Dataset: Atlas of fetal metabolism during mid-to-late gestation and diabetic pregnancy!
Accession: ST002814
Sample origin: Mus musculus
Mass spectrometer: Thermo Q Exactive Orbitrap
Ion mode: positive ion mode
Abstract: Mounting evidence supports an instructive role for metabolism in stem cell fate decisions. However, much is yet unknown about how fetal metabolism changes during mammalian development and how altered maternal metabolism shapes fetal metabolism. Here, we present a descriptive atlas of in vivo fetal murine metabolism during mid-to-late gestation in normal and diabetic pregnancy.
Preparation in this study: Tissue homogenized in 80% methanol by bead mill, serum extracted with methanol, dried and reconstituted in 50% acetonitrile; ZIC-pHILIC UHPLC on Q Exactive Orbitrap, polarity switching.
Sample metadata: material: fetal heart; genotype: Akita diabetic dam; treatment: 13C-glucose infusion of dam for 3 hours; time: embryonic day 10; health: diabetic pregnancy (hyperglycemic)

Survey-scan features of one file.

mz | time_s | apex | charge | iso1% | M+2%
175.0955 | 780 | 9.1e4 | - | - | -
212.1268 | 780 | 8.8e4 | - | - | -
212.0639 | 780 | 5.0e4 | - | - | -
175.1302 | 780 | 3.5e4 | - | - | -
404.2058 | 780 | 2.6e4 | - | - | -
179.0633 | 780 | 2.3e4 | - | - | -
238.0912 | 780 | 1.5e4 | - | - | -
387.1788 | 780 | 9.7e3 | - | - | -
276.0735 | 780 | 8.7e3 | - | - | -
295.1182 | 780 | 7.3e3 | - | - | -
103.0868 | 780 | 7.1e3 | - | - | -
166.1434 | 780 | 7.0e3 | - | - | -
181.1219 | 780 | 6.2e3 | - | - | -
279.0925 | 780 | 5.8e3 | - | - | -
245.1489 | 780 | 5.1e3 | - | - | -
175.0578 | 783 | 6.6e4 | - | - | -
211.1690 | 783 | 6.3e3 | - | - | -
213.1117 | 783 | 4.9e3 | - | - | -
212.0126 | 786 | 5.1e4 | - | - | -
137.0707 | 786 | 2.8e4 | - | - | -
193.0014 | 786 | 1.0e4 | - | - | -
255.0969 | 794 | 1.5e4 | - | - | -
212.9508 | 794 | 6.1e3 | - | - | -
302.9161 | 794 | 6.0e3 | - | - | -
250.1796 | 794 | 5.5e3 | - | - | -
336.9140 | 797 | 1.0e4 | - | - | -
150.9955 | 797 | 7.5e3 | - | - | -
184.9657 | 797 | 6.6e3 | - | - | -
163.0750 | 797 | 6.1e3 | - | - | -
280.9344 | 797 | 5.6e3 | - | - | -
167.0468 | 801 | 6.0e3 | - | - | -
392.2862 | 801 | 5.6e3 | - | - | -
190.1315 | 808 | 7.1e3 | - | - | -
211.1164 | 811 | 8.5e3 | - | - | -
183.1014 | 811 | 7.3e3 | - | - | -
242.9495 | 811 | 6.0e3 | - | - | -
189.1228 | 811 | 5.9e3 | - | - | -
171.1201 | 821 | 5.8e3 | - | - | -
246.9214 | 825 | 8.6e3 | - | - | -
212.0615 | 836 | 7.9e4 | 1 | 8 | -
